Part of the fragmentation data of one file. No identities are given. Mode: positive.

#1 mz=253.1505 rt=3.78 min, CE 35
57.0707 | 114
58.0742 | 46
118.0654 | 96
119.0687 | 130
146.0600 | 620
147.0635 | 1000
148.0481 | 60
148.0663 | 128
150.0632 | 20
176.0706 | 310
177.0741 | 731
178.0581 | 67
178.0762 | 143
194.0812 | 260
195.0847 | 678
196.0865 | 167
251.1471 | 514

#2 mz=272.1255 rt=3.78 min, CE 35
272.0991 | 62
272.1256 | 1000

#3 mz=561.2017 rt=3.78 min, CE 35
84.0815 | 86
137.9990 | 26
146.0602 | 153
149.0599 | 86
163.0776 | 66
176.0707 | 78
216.1050 | 21
234.0801 | 30
234.0905 | 48
234.1125 | 1000
235.1160 | 121
256.0065 | 22
297.0421 | 48
312.0649 | 152
313.0718 | 23
314.0505 | 71
316.0495 | 34
330.0201 | 25
330.0761 | 741
331.0798 | 146
332.0742 | 214
340.0779 | 28
353.0983 | 26
561.2027 | 321

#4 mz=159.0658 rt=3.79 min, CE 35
90.9782 | 247
115.0558 | 556
132.0808 | 1000

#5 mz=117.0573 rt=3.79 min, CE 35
91.0548 | 726
117.0576 | 1000

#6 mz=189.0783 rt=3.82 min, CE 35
59.0503 | 79
121.9671 | 96
122.9618 | 287
124.9613 | 247
146.0614 | 82
149.0232 | 300
153.0921 | 92
164.9834 | 1000
166.9817 | 639

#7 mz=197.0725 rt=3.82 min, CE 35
131.0746 | 101
144.0830 | 130
159.1042 | 1000
160.1098 | 251
167.0333 | 145
168.0390 | 318
195.0767 | 496
197.0736 | 507

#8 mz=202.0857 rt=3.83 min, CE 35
132.0808 | 63
160.0757 | 1000
161.0790 | 130
167.1082 | 25
202.0862 | 80

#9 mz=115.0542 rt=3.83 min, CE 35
69.0711 | 138
71.0299 | 1000
72.0293 | 156
72.0822 | 245
74.0979 | 469
80.0359 | 228
96.0823 | 149
115.0548 | 425

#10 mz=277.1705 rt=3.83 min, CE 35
57.0708 | 60
149.0235 | 638
157.0516 | 30
178.0814 | 33
178.1027 | 1000
179.1060 | 129
277.1711 | 245

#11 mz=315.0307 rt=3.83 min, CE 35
123.9821 | 75
139.0309 | 102
166.0418 | 292
167.0280 | 58
168.0411 | 50
210.0681 | 780
211.0744 | 86
212.0653 | 151
247.9653 | 95
249.9671 | 46
256.9664 | 114
258.9640 | 78
271.9911 | 91
274.0103 | 61
276.0079 | 27
289.9688 | 43
290.0003 | 1000
291.0027 | 140
292.0003 | 277
292.0208 | 736
293.0190 | 108
294.0138 | 729
315.0327 | 99

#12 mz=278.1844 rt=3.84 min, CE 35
74.0971 | 27
86.0970 | 1000
87.1003 | 481
88.1035 | 21
160.0756 | 166
161.0791 | 265
162.0820 | 37
202.0861 | 53
203.0896 | 150
204.0918 | 35
276.1785 | 358

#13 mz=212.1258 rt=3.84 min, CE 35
59.0505 | 133
84.9613 | 917
88.0773 | 561
88.9542 | 1000
89.0613 | 107
93.0713 | 70
95.0872 | 135
99.0458 | 133
102.9720 | 181
106.9649 | 148
107.0868 | 70
125.9883 | 154
129.9808 | 97
135.1186 | 68
143.9989 | 301
147.9919 | 261
153.0928 | 65
177.1294 | 92
194.1172 | 91
195.1413 | 124
212.1285 | 159

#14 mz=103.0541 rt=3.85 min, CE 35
58.0665 | 112
60.0457 | 83
61.0408 | 75
74.0972 | 200
95.0506 | 131
103.0547 | 1000

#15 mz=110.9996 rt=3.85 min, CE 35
110.0617 | 167
111.0921 | 1000

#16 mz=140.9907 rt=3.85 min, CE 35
56.9663 | 107
59.0619 | 109
79.0196 | 94
88.0248 | 66
95.0509 | 56
95.0868 | 27
103.0561 | 1000
104.0594 | 127
120.0248 | 37
138.9965 | 30
139.0331 | 479
139.1246 | 40

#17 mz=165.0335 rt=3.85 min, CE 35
84.9603 | 1000
100.0256 | 33
102.9706 | 136
103.0558 | 54
120.9824 | 33
125.9877 | 36
131.0731 | 166
139.0309 | 317
143.9968 | 62
165.0340 | 230

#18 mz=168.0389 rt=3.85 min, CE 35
84.9603 | 1000
102.9706 | 108
103.0547 | 121
120.9823 | 30
125.9880 | 30
128.0195 | 82
131.0730 | 127
139.0309 | 350
140.0358 | 44
141.0279 | 145
143.9984 | 31
166.0257 | 57
166.0419 | 108
168.0395 | 109

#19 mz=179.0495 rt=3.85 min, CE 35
56.9657 | 1000
97.9918 | 356
116.0023 | 300
139.0321 | 64
164.0262 | 722
165.0310 | 115
166.0257 | 177
179.0496 | 561

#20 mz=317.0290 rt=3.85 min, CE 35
70.0665 | 32
121.9674 | 49
123.9832 | 67
125.9816 | 66
131.0748 | 76
139.0322 | 96
141.0296 | 60
166.0418 | 301
167.0471 | 32
168.0393 | 135
174.0925 | 33
210.0680 | 517
211.0713 | 120
212.0649 | 303
249.9678 | 65
256.9695 | 69
258.9640 | 155
276.0084 | 61
290.0002 | 429
291.0031 | 140
291.9665 | 46
292.0030 | 834
292.0324 | 174
293.0021 | 52
293.0250 | 80
294.0156 | 1000
295.0169 | 132
296.0114 | 161
317.0308 | 102

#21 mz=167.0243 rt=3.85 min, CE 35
84.9603 | 1000
89.0610 | 25
102.9706 | 126
103.0546 | 59
120.9823 | 21
125.9866 | 35
128.0195 | 37
131.0731 | 72
139.0308 | 176
141.0280 | 46
143.9971 | 34
165.0360 | 27

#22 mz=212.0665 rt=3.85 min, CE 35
84.9603 | 63
88.9531 | 62
116.0625 | 21
131.0730 | 76
139.0309 | 98
141.0278 | 30
144.0807 | 117
159.1042 | 852
160.1077 | 104
165.0338 | 96
166.0417 | 201
167.0264 | 108
168.0394 | 50
175.0992 | 33
194.0731 | 1000
195.0764 | 144
196.0700 | 257
210.0678 | 30

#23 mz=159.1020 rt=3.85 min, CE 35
72.0458 | 111
72.0816 | 495
90.9772 | 534
95.0869 | 141
125.0039 | 112
126.1290 | 57
144.0827 | 932
145.0859 | 171
159.1044 | 1000

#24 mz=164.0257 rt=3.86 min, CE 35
100.0261 | 116
118.0367 | 49
130.0675 | 45
131.0750 | 443
164.0288 | 1000

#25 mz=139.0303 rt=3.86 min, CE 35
56.9656 | 284
95.0869 | 24
103.0547 | 1000
104.0589 | 57
139.0309 | 902

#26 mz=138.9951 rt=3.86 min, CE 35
56.9656 | 166
103.0546 | 1000
104.0589 | 48
138.9961 | 57

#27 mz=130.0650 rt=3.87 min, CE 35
88.0771 | 74
90.9775 | 32
130.0652 | 1000

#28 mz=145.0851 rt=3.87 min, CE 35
62.9298 | 174
64.9280 | 54
79.0185 | 44
84.9604 | 20
88.0237 | 35
103.9571 | 67
105.9553 | 33
121.9663 | 1000
122.9701 | 25
123.9645 | 408

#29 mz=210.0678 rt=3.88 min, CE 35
72.0809 | 29
131.0718 | 67
139.0296 | 132
144.0794 | 107
158.0951 | 24
159.1026 | 897
165.0324 | 121
166.0402 | 246
167.0242 | 126
194.0711 | 1000

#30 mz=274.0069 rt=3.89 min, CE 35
162.0554 | 510
163.0409 | 129
177.0786 | 1000
178.0626 | 877
228.9893 | 279

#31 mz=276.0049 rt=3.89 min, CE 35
162.0546 | 1000
163.0412 | 217
177.0788 | 799
178.0628 | 800

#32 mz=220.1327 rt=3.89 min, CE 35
70.0659 | 1000
71.0697 | 72
72.0823 | 474
87.0449 | 140
90.9773 | 158
173.0836 | 157
202.1228 | 942
203.1259 | 155

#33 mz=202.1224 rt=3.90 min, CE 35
70.0659 | 992
107.0870 | 191
121.1025 | 76
149.0972 | 132
167.1068 | 382
173.0860 | 210
202.1228 | 1000

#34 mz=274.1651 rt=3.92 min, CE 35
72.0815 | 1000
186.0931 | 84

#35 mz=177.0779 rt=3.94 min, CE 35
125.0041 | 35
134.0607 | 26
149.0253 | 50
162.0549 | 874
163.0389 | 1000
164.0422 | 71
177.0785 | 490

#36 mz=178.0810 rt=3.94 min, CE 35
134.0615 | 30
162.0550 | 782
163.0390 | 1000
164.0426 | 113
178.0836 | 50

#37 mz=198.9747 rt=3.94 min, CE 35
74.0972 | 1000
83.0868 | 75
90.0476 | 78
90.9782 | 208
91.0554 | 128
100.0761 | 434
105.0339 | 283
106.9936 | 278
125.0028 | 473
128.9526 | 275
135.9466 | 84
158.0050 | 195
170.9642 | 130
176.0145 | 111
198.9755 | 619

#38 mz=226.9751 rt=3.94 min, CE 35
84.9613 | 283
90.9772 | 700
91.0558 | 144
92.0634 | 65
92.1169 | 121
105.0350 | 194
122.0728 | 220
150.0677 | 282
162.0091 | 69
168.9669 | 199
198.9752 | 1000
200.9933 | 147
209.9562 | 75
211.9526 | 499
224.9800 | 83

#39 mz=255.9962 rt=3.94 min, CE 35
91.0558 | 22
105.0342 | 34
122.0730 | 33
150.0695 | 30
162.0550 | 686
163.0390 | 397
163.0607 | 28
164.0425 | 32
177.0785 | 1000
178.0626 | 571
178.0838 | 59
179.0663 | 38
198.9754 | 151
228.9861 | 133
255.9968 | 60

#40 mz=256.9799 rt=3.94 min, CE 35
90.0471 | 31
91.0548 | 50
92.0626 | 37
105.0339 | 83
120.0572 | 28
122.0728 | 62
134.0603 | 25
150.0679 | 35
162.0549 | 1000
163.0389 | 818
164.0422 | 53
168.9646 | 36
170.9625 | 22
177.0784 | 903
178.0625 | 829
179.0658 | 56
198.9753 | 137
200.9734 | 123
228.9858 | 113
230.9842 | 77
